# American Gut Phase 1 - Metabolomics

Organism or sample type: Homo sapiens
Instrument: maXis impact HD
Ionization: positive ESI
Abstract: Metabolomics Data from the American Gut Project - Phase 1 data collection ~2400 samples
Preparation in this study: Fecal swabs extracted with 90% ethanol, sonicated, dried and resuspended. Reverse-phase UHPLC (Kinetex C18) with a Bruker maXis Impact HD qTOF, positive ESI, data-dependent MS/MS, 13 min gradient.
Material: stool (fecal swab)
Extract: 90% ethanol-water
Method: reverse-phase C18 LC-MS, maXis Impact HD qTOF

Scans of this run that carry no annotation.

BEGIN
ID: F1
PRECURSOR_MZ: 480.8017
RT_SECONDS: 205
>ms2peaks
{87.043, 19} {89.059, 100} {133.085, 94} {144.076, 26} {166.090, 24} {177.113, 77} {188.105, 21} {199.125, 20} {221.138, 29} {479.246, 61}
END

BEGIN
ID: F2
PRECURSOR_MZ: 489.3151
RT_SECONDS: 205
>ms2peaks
{89.059, 100} {133.085, 63} {166.091, 30} {177.108, 44} {188.102, 28} {254.143, 34} {480.799, 37} {483.285, 49} {487.262, 50} {487.770, 32}
END

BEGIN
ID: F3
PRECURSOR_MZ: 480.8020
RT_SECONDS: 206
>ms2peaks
{89.059, 100} {133.086, 72} {144.077, 21} {155.098, 20} {166.090, 40} {177.112, 47} {188.105, 35} {210.120, 19} {221.138, 31} {479.247, 29}
END

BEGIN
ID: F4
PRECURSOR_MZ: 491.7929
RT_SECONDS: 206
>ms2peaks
{89.059, 100} {133.086, 68} {144.077, 39} {166.088, 30} {177.112, 33} {188.104, 26} {210.113, 42} {232.128, 23} {483.281, 24} {483.781, 22}
END

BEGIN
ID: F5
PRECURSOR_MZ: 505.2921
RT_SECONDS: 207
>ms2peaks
{89.059, 79} {133.086, 100} {144.076, 33} {155.098, 14} {166.090, 32} {177.112, 42} {188.103, 23} {210.117, 26} {221.139, 26} {232.131, 15}
END

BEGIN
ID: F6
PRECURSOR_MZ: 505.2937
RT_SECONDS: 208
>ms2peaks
{89.059, 80} {133.086, 100} {144.076, 20} {166.090, 26} {177.112, 48} {188.102, 29} {199.126, 14} {210.115, 23} {221.137, 17} {232.131, 16}
END

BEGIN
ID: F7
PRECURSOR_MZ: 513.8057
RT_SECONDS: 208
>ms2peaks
{89.058, 77} {133.086, 96} {144.075, 20} {177.114, 50} {188.105, 26} {232.131, 20} {254.143, 27} {505.293, 60} {505.793, 54} {513.801, 100}
END

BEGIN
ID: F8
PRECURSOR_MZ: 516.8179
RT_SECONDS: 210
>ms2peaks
{80.054, 13} {89.059, 100} {124.080, 19} {133.086, 100} {146.095, 13} {155.099, 27} {177.113, 64} {199.124, 21} {221.139, 22} {243.154, 17}
END

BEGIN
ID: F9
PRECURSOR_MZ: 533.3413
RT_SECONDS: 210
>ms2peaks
{89.059, 100} {133.086, 66} {155.103, 20} {166.089, 30} {177.110, 44} {221.139, 26} {524.833, 42} {527.306, 81} {527.811, 31} {531.282, 20}
END

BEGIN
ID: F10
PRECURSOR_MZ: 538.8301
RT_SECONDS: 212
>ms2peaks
{89.059, 74} {102.067, 16} {131.074, 8} {133.085, 100} {155.099, 27} {177.111, 70} {199.127, 29} {221.139, 31} {243.151, 8} {265.166, 11}
END

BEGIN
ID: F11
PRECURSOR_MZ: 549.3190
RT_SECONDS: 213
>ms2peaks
{87.043, 18} {89.059, 84} {133.086, 100} {144.077, 19} {166.091, 26} {177.112, 71} {188.103, 37} {210.116, 30} {221.137, 39} {232.130, 27}
END

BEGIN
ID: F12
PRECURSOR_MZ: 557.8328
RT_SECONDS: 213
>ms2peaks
{89.059, 58} {133.085, 96} {144.074, 22} {177.108, 22} {221.137, 22} {232.131, 31} {276.155, 23} {549.321, 57} {549.815, 28} {557.830, 100}
END

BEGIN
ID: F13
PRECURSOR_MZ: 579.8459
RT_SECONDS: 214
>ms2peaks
{89.059, 66} {133.084, 100} {144.077, 25} {166.089, 34} {177.112, 32} {210.116, 27} {569.362, 31} {571.328, 68} {571.829, 31} {579.842, 78}
END

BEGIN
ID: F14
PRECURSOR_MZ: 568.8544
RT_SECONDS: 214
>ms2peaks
{89.059, 88} {133.084, 100} {144.077, 17} {177.112, 72} {188.103, 26} {199.126, 23} {221.138, 48} {243.151, 26} {254.143, 23} {567.299, 73}
END

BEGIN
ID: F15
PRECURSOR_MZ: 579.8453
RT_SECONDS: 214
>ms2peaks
{89.058, 81} {133.086, 95} {144.077, 32} {166.090, 46} {177.113, 35} {232.129, 28} {569.361, 29} {571.331, 93} {571.837, 39} {579.844, 100}
END

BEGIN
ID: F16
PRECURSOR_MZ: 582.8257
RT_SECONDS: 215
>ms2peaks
{89.057, 13} {133.084, 16} {144.076, 12} {210.116, 9} {571.334, 16} {571.833, 14} {579.318, 14} {579.845, 20} {580.329, 16} {582.825, 100}
END

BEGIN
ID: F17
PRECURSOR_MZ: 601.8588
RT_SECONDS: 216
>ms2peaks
{89.059, 56} {133.086, 52} {177.112, 41} {188.102, 19} {254.148, 17} {276.154, 16} {591.367, 23} {593.345, 40} {593.848, 35} {601.859, 100}
END

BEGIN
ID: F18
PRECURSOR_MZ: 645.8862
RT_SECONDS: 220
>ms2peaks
{89.058, 39} {133.085, 73} {144.076, 41} {177.110, 31} {188.102, 30} {221.138, 20} {635.392, 29} {637.370, 62} {643.414, 20} {645.884, 100}
END

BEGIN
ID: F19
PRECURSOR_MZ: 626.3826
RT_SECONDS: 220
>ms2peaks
{89.059, 25} {133.085, 31} {155.097, 8} {177.112, 23} {199.124, 10} {221.139, 12} {243.150, 7} {541.006, 9} {623.029, 100} {624.033, 17}
END

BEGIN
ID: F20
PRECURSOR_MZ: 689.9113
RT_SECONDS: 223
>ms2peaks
{89.059, 41} {133.087, 45} {177.112, 26} {254.142, 19} {678.919, 30} {681.402, 27} {681.884, 16} {687.433, 27} {687.951, 20} {689.916, 100}
END

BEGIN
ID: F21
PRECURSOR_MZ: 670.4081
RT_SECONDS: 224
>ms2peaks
{89.060, 87} {133.085, 65} {155.097, 26} {175.092, 20} {177.113, 100} {199.127, 32} {221.138, 76} {243.150, 21} {265.164, 41} {667.897, 35}
END

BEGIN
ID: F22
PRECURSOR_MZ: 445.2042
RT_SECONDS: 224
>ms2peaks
{80.054, 12} {89.058, 63} {102.068, 14} {124.080, 16} {133.085, 45} {146.094, 11} {155.099, 9} {177.110, 21} {221.137, 7} {445.203, 100}
END

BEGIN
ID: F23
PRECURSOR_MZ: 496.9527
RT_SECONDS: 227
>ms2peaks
{89.058, 83} {133.086, 100} {166.092, 55} {177.114, 36} {188.104, 56} {210.114, 27} {396.331, 33} {414.343, 30} {494.250, 25} {494.284, 29}
END

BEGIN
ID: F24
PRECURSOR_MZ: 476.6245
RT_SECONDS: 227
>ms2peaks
{80.053, 13} {89.059, 78} {102.068, 14} {124.080, 18} {133.085, 100} {146.095, 15} {155.100, 22} {168.113, 12} {177.113, 36} {221.131, 14}
END

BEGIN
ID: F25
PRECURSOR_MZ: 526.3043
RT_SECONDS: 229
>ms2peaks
{89.058, 63} {133.087, 100} {144.078, 58} {166.091, 38} {177.111, 59} {188.103, 31} {210.117, 38} {221.138, 32} {232.128, 50} {250.806, 22}
END

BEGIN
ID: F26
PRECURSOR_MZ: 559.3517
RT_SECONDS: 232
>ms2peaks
{89.060, 7} {215.128, 100} {216.128, 12} {259.152, 15} {303.183, 7} {523.312, 14} {541.323, 17} {557.310, 20} {557.641, 14} {559.350, 14}
END

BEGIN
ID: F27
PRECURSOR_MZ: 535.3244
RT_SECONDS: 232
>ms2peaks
{80.054, 23} {87.042, 15} {89.059, 100} {124.080, 37} {133.085, 99} {146.095, 34} {155.099, 32} {177.111, 63} {221.137, 52} {533.260, 48}
END

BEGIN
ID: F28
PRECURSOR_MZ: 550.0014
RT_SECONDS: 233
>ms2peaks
{80.054, 19} {89.059, 71} {124.080, 37} {131.067, 18} {133.086, 100} {155.099, 46} {177.110, 66} {190.116, 16} {199.125, 19} {221.137, 30}
END

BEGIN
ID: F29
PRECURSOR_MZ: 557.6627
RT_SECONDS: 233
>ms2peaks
{87.041, 33} {89.059, 100} {102.067, 23} {133.084, 98} {155.100, 21} {177.111, 51} {188.100, 21} {199.125, 24} {215.127, 90} {221.139, 26}
END

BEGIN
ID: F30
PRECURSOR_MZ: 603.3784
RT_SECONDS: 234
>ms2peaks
{89.060, 11} {133.085, 12} {215.128, 100} {216.128, 13} {259.153, 11} {303.176, 18} {347.211, 11} {567.338, 9} {585.345, 12} {603.381, 23}
END

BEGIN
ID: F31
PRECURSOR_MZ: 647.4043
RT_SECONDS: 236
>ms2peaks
{89.058, 15} {133.086, 13} {197.116, 7} {215.127, 100} {216.129, 16} {259.154, 21} {303.179, 11} {611.359, 12} {629.374, 14} {647.407, 25}
END

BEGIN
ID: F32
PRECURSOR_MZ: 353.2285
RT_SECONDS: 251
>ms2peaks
{131.088, 16} {142.078, 13} {171.121, 8} {184.077, 8} {213.062, 8} {310.178, 10} {318.200, 8} {324.663, 9} {351.695, 8} {353.232, 100}
END

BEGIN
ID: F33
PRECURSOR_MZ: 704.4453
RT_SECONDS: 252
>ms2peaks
{89.057, 26} {213.156, 19} {229.143, 100} {498.751, 16} {541.424, 13} {640.414, 15} {687.419, 14} {701.390, 16} {702.396, 13} {704.447, 72}
END

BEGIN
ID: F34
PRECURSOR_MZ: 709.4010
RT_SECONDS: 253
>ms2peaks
{123.079, 6} {229.142, 6} {235.181, 6} {241.038, 6} {273.168, 7} {284.170, 6} {411.219, 6} {650.386, 7} {699.448, 8} {709.396, 100}
END

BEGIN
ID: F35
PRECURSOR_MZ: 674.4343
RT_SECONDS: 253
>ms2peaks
{89.060, 31} {144.076, 15} {177.116, 20} {188.101, 15} {199.132, 100} {200.139, 19} {309.184, 12} {597.296, 13} {639.388, 16} {674.436, 56}
END

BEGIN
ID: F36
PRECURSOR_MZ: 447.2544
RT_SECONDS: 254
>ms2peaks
{155.111, 6} {229.143, 5} {237.079, 4} {264.185, 5} {317.167, 5} {405.229, 7} {444.394, 5} {445.165, 6} {445.232, 11} {447.255, 100}
END

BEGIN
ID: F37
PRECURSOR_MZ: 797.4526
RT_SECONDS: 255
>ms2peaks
{147.063, 5} {157.107, 5} {177.113, 9} {185.136, 6} {343.051, 5} {383.147, 8} {446.238, 5} {517.307, 5} {745.415, 5} {797.452, 100}
END

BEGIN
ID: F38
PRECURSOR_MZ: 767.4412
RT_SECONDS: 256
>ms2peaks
{161.061, 5} {199.135, 5} {212.133, 5} {465.094, 5} {519.234, 5} {579.294, 5} {749.065, 6} {764.465, 5} {765.422, 9} {767.444, 100}
END

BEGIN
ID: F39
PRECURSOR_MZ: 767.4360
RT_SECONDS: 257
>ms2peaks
{199.133, 36} {403.210, 7} {738.293, 8} {759.675, 11} {763.493, 12} {763.955, 7} {764.944, 7} {765.437, 8} {765.518, 8} {767.443, 100}
END

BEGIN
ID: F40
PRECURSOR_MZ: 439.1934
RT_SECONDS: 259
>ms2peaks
{87.044, 50} {121.095, 51} {124.072, 57} {155.106, 63} {178.133, 54} {199.129, 77} {379.173, 100} {380.179, 66} {420.270, 79} {437.283, 67}
END

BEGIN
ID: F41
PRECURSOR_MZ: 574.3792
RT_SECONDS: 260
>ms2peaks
{89.062, 8} {124.085, 5} {133.083, 9} {143.107, 100} {144.108, 11} {206.789, 6} {557.361, 25} {557.418, 6} {572.395, 5} {574.384, 60}
END

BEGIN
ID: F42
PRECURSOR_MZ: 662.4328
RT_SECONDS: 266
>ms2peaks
{133.085, 25} {143.105, 100} {346.074, 16} {361.121, 12} {436.767, 15} {645.427, 14} {651.221, 15} {659.201, 24} {660.378, 14} {662.437, 61}
END

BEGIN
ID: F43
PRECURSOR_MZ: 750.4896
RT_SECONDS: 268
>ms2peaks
{133.082, 13} {143.107, 100} {177.115, 13} {223.157, 17} {375.287, 17} {429.106, 15} {468.221, 17} {639.357, 15} {748.412, 17} {750.489, 93}
END

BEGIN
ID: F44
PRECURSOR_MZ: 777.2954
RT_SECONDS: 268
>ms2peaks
{177.100, 12} {247.144, 11} {357.273, 22} {448.013, 12} {452.197, 13} {556.522, 13} {567.254, 12} {668.868, 12} {775.424, 17} {777.297, 100}
END

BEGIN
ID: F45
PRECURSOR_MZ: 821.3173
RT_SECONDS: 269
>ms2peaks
{331.686, 8} {357.281, 11} {380.204, 7} {385.218, 8} {386.101, 7} {397.277, 12} {430.124, 14} {493.210, 8} {819.566, 8} {821.321, 100}
END

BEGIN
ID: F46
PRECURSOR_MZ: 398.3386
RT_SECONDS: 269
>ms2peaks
{143.109, 2} {189.162, 2} {197.131, 2} {246.132, 2} {246.881, 2} {367.004, 3} {377.002, 3} {396.335, 4} {396.398, 2} {398.341, 100}
END

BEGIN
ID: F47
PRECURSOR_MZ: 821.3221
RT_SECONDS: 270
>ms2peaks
{90.066, 12} {167.103, 10} {233.061, 10} {251.076, 11} {397.271, 19} {621.004, 10} {644.036, 10} {695.417, 12} {799.190, 11} {821.318, 100}
END

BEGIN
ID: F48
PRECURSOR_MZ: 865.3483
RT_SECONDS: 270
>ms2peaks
{82.075, 10} {357.285, 18} {375.295, 13} {390.154, 10} {397.266, 35} {398.269, 21} {564.158, 11} {812.009, 12} {862.364, 15} {865.348, 100}
END

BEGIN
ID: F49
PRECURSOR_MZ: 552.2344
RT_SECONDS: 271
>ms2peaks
{395.227, 44} {413.239, 63} {431.245, 14} {493.190, 38} {511.206, 22} {512.210, 14} {529.212, 100} {530.214, 35} {531.218, 19} {549.237, 17}
END

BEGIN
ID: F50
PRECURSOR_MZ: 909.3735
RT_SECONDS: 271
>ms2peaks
{144.078, 8} {193.050, 13} {243.020, 8} {357.277, 11} {385.092, 8} {448.947, 8} {495.089, 8} {499.295, 13} {866.266, 9} {909.370, 100}
END

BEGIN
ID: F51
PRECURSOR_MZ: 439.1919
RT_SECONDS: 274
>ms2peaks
{199.106, 9} {233.066, 5} {319.156, 5} {351.982, 5} {379.172, 13} {379.220, 6} {421.487, 6} {437.226, 6} {437.258, 5} {439.197, 100}
END

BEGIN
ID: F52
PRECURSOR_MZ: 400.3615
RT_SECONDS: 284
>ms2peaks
{115.960, 5} {117.958, 2} {170.030, 2} {185.060, 3} {337.003, 2} {377.013, 5} {398.234, 2} {398.301, 3} {398.344, 27} {400.357, 100}
END

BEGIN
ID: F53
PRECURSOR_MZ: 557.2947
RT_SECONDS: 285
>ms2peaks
{131.074, 7} {146.091, 6} {164.926, 10} {166.087, 6} {232.048, 7} {245.054, 7} {415.245, 10} {541.393, 8} {555.356, 7} {557.295, 100}
END

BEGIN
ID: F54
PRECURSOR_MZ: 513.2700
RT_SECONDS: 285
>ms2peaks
{124.038, 19} {131.993, 12} {177.100, 11} {399.340, 10} {443.208, 28} {461.219, 30} {474.685, 10} {478.309, 9} {489.218, 22} {513.265, 100}
END

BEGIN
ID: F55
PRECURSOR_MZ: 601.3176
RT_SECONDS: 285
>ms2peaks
{124.080, 5} {133.085, 6} {143.083, 7} {197.088, 6} {317.713, 5} {422.141, 6} {579.869, 5} {599.225, 9} {599.272, 10} {601.318, 100}
END

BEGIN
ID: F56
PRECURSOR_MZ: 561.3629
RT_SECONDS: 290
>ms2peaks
{83.083, 11} {126.057, 12} {177.110, 24} {237.147, 11} {267.092, 12} {434.311, 11} {461.158, 11} {498.240, 11} {559.316, 14} {561.363, 100}
END

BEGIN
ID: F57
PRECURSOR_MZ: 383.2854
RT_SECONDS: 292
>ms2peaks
{133.085, 3} {171.138, 100} {172.141, 12} {365.252, 16}
END

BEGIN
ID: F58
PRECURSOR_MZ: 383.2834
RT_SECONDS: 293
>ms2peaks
{171.137, 100} {172.141, 11} {365.253, 8} {366.259, 3}
END

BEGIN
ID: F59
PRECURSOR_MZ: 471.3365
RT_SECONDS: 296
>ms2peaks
{133.086, 4} {171.138, 100} {172.142, 11} {453.305, 17} {454.309, 6}
END

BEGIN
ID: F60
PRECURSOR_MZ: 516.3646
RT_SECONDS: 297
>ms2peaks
{89.059, 4} {133.085, 5} {171.138, 100} {172.141, 10} {497.332, 17} {498.336, 4} {514.358, 20}
END

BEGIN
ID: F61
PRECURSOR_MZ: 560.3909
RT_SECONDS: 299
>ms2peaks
{89.059, 3} {133.085, 5} {171.138, 100} {172.140, 11} {541.359, 16} {542.361, 4} {558.385, 33}
END

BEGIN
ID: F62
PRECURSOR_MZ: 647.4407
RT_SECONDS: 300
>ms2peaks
{89.059, 5} {133.085, 7} {171.138, 100} {172.141, 12} {629.410, 12} {647.440, 17}
END

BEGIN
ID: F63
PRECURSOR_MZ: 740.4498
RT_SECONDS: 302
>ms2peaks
{171.137, 2} {595.331, 4} {740.449, 100}
END

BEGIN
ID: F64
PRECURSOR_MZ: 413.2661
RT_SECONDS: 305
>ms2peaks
{149.099, 1} {166.086, 1} {171.139, 13} {188.108, 1} {215.160, 1} {314.230, 1} {399.350, 1} {410.766, 1} {411.198, 2} {413.266, 100}
END

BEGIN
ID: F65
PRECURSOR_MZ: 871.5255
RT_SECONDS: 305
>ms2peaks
{87.047, 3} {171.137, 12} {172.141, 6} {374.269, 3} {466.263, 2} {850.546, 3} {867.565, 7} {868.520, 4} {868.583, 3} {871.522, 100}
END

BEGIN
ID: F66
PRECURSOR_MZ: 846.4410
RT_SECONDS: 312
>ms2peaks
{119.086, 46} {135.079, 26} {281.138, 19} {282.145, 11} {415.210, 100} {416.214, 40} {417.224, 11} {432.234, 30} {437.190, 39} {844.368, 11}
END

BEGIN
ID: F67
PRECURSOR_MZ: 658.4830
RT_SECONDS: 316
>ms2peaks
{117.090, 100} {161.132, 12} {175.130, 69} {195.927, 10} {233.176, 31} {253.217, 12} {291.217, 31} {357.155, 22} {655.323, 11} {656.372, 11}
END

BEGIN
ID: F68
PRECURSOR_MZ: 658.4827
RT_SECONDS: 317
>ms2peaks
{117.091, 100} {175.000, 7} {175.133, 79} {176.133, 11} {233.176, 19} {291.212, 33} {349.262, 10} {386.080, 11} {465.341, 7} {493.273, 7}
END

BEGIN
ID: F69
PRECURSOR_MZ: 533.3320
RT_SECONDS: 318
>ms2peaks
{104.107, 6} {124.079, 8} {183.101, 6} {187.151, 7} {217.160, 8} {389.686, 6} {430.144, 6} {530.294, 6} {531.310, 11} {533.330, 100}
END

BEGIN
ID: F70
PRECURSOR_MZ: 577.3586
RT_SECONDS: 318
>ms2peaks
{185.134, 63} {219.137, 58} {232.129, 56} {292.195, 58} {356.218, 56} {393.418, 60} {416.214, 74} {490.400, 70} {574.432, 58} {575.357, 100}
END

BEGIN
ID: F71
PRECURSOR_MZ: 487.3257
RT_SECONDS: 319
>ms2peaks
{95.081, 10} {334.209, 11} {339.258, 13} {426.140, 13} {442.166, 12} {444.148, 15} {445.274, 12} {485.259, 11} {485.320, 11} {487.326, 100}
END

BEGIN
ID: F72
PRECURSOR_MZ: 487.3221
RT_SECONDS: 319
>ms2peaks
{131.082, 10} {215.178, 23} {231.172, 11} {339.260, 12} {401.093, 12} {404.126, 11} {421.128, 25} {426.135, 15} {485.319, 13} {487.326, 100}
END

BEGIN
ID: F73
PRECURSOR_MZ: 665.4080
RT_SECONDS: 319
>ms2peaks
{265.173, 16} {335.167, 10} {357.145, 40} {358.164, 12} {480.308, 13} {609.221, 10} {662.406, 19} {663.352, 12} {663.428, 28} {665.413, 100}
END

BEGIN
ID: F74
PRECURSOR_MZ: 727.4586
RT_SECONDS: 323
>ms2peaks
{269.209, 4} {323.260, 8} {413.268, 10} {415.281, 100} {416.286, 41} {433.295, 8} {434.293, 5} {665.298, 4} {725.352, 7} {725.456, 6}
END

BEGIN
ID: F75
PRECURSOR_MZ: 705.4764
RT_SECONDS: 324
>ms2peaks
{247.170, 7} {337.258, 8} {339.271, 12} {355.263, 19} {356.268, 9} {357.279, 100} {358.285, 27} {373.275, 20} {374.273, 5} {375.286, 4}
END

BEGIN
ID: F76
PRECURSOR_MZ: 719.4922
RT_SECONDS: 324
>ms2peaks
{135.117, 7} {215.179, 8} {321.255, 7} {355.265, 30} {356.259, 10} {357.279, 100} {358.282, 25} {373.271, 17} {374.273, 11} {375.285, 9}
END

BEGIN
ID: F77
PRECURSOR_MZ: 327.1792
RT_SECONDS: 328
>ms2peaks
{92.055, 9} {95.086, 9} {109.095, 11} {116.083, 12} {131.086, 10} {191.054, 9} {217.051, 9} {285.275, 9} {307.176, 13} {327.183, 100}
END

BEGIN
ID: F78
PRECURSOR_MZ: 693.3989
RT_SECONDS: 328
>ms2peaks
{171.135, 14} {252.126, 13} {349.182, 13} {357.149, 18} {371.160, 18} {674.404, 17} {684.383, 14} {690.426, 21} {691.340, 16} {693.403, 100}
END

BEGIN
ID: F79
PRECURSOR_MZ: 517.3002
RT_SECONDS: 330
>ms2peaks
{97.097, 8} {102.091, 8} {171.143, 10} {199.128, 8} {210.107, 7} {255.162, 8} {352.168, 8} {373.164, 8} {417.290, 9} {517.299, 100}
END

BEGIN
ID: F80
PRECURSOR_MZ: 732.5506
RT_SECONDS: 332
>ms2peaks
{117.090, 28} {133.083, 21} {155.090, 21} {311.212, 26} {529.757, 34} {691.837, 21} {729.284, 28} {729.349, 31} {730.301, 24} {732.554, 100}
END

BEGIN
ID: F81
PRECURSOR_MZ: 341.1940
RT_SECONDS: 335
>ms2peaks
{95.086, 2} {124.083, 2} {203.026, 2} {241.183, 2} {260.111, 2} {315.147, 3} {322.252, 2} {325.256, 4} {339.253, 19} {341.194, 100}
END

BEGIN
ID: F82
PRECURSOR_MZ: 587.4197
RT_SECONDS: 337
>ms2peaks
{89.059, 5} {133.086, 6} {199.169, 100} {200.173, 13} {569.389, 13} {570.394, 4} {587.420, 13}
END

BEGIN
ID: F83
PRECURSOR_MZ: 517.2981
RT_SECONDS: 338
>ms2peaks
{199.169, 6} {200.174, 1} {319.142, 1} {363.162, 3} {452.056, 1} {459.236, 1} {459.295, 3} {460.295, 2} {474.283, 1} {517.299, 100}
END

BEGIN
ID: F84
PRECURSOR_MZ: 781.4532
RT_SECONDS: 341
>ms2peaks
{119.082, 6} {199.164, 16} {384.304, 6} {603.755, 6} {663.337, 8} {706.116, 6} {723.474, 6} {777.469, 6} {779.504, 28} {781.459, 100}
END

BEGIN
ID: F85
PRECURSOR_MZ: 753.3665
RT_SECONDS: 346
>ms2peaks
{185.130, 25} {453.262, 26} {633.341, 27} {635.316, 25} {693.352, 24} {695.340, 50} {749.464, 38} {751.344, 21} {751.389, 25} {753.372, 100}
END

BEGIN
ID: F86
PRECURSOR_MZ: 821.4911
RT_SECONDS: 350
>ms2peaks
{119.091, 3} {131.081, 6} {171.141, 10} {454.289, 4} {477.270, 10} {498.253, 5} {817.531, 5} {819.441, 6} {819.510, 6} {821.487, 100}
END

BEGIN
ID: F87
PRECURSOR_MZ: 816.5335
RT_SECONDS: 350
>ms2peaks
{171.140, 100} {172.142, 20} {195.004, 23} {215.125, 30} {281.252, 25} {433.230, 23} {476.278, 52} {477.278, 35} {813.496, 19} {816.535, 68}
END

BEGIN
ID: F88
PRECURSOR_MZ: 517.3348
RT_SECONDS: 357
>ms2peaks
{93.070, 5} {454.181, 4} {472.179, 5} {473.309, 4} {499.299, 4} {514.300, 10} {514.351, 8} {515.313, 9} {515.354, 7} {517.338, 100}
END

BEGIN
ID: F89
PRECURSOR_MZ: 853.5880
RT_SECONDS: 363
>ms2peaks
{133.086, 3} {177.114, 3} {455.283, 2} {674.518, 2} {794.381, 3} {849.635, 2} {850.551, 3} {850.644, 4} {851.553, 5} {853.590, 100}
END

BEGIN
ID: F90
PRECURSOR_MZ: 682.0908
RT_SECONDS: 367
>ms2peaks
{89.059, 45} {133.085, 40} {144.075, 20} {166.090, 24} {177.112, 32} {199.126, 21} {679.428, 21} {680.095, 20} {680.437, 44} {682.087, 100}
END

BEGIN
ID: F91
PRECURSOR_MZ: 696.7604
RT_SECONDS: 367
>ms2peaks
{89.059, 65} {133.084, 62} {166.090, 53} {177.108, 33} {247.211, 28} {457.249, 31} {637.323, 78} {690.746, 28} {694.772, 41} {696.764, 100}
END

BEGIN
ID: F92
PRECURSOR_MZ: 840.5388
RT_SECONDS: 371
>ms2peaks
{227.200, 2} {228.204, 2} {639.360, 2} {836.582, 2} {837.504, 4} {838.004, 3} {838.510, 2} {840.539, 100}
END

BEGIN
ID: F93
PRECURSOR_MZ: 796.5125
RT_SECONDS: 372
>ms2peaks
{227.200, 1} {228.203, 1} {595.330, 3} {792.558, 2} {793.478, 3} {793.980, 3} {794.484, 2} {796.513, 100}
END

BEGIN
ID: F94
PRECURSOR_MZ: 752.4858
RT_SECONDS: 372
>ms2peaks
{227.201, 1} {551.304, 3} {749.452, 2} {749.949, 2} {752.486, 100}
END

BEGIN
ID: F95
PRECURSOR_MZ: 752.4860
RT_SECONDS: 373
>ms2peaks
{227.200, 1} {551.304, 3} {752.486, 100}
END

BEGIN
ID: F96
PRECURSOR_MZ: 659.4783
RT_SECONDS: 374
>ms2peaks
{89.059, 5} {133.085, 7} {227.201, 100} {228.204, 16} {641.448, 8} {642.453, 3} {659.478, 14}
END

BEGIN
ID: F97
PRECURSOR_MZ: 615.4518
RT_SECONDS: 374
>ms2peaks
{89.059, 4} {133.086, 5} {227.201, 100} {228.204, 16} {597.420, 11} {598.423, 3} {615.452, 11}
END

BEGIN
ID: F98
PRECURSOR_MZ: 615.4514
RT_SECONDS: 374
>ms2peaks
{89.059, 5} {133.085, 6} {177.112, 3} {227.201, 100} {228.204, 16} {597.422, 16} {598.426, 6} {615.452, 17}
END

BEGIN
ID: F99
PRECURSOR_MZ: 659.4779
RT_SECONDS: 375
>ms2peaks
{89.059, 5} {133.085, 6} {227.201, 100} {228.204, 16} {641.448, 9} {642.453, 3} {659.479, 15}
END

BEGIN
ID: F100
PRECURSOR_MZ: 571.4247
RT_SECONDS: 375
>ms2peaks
{89.059, 4} {133.085, 5} {227.201, 100} {228.204, 15} {553.395, 12} {554.400, 4} {571.426, 8}
END
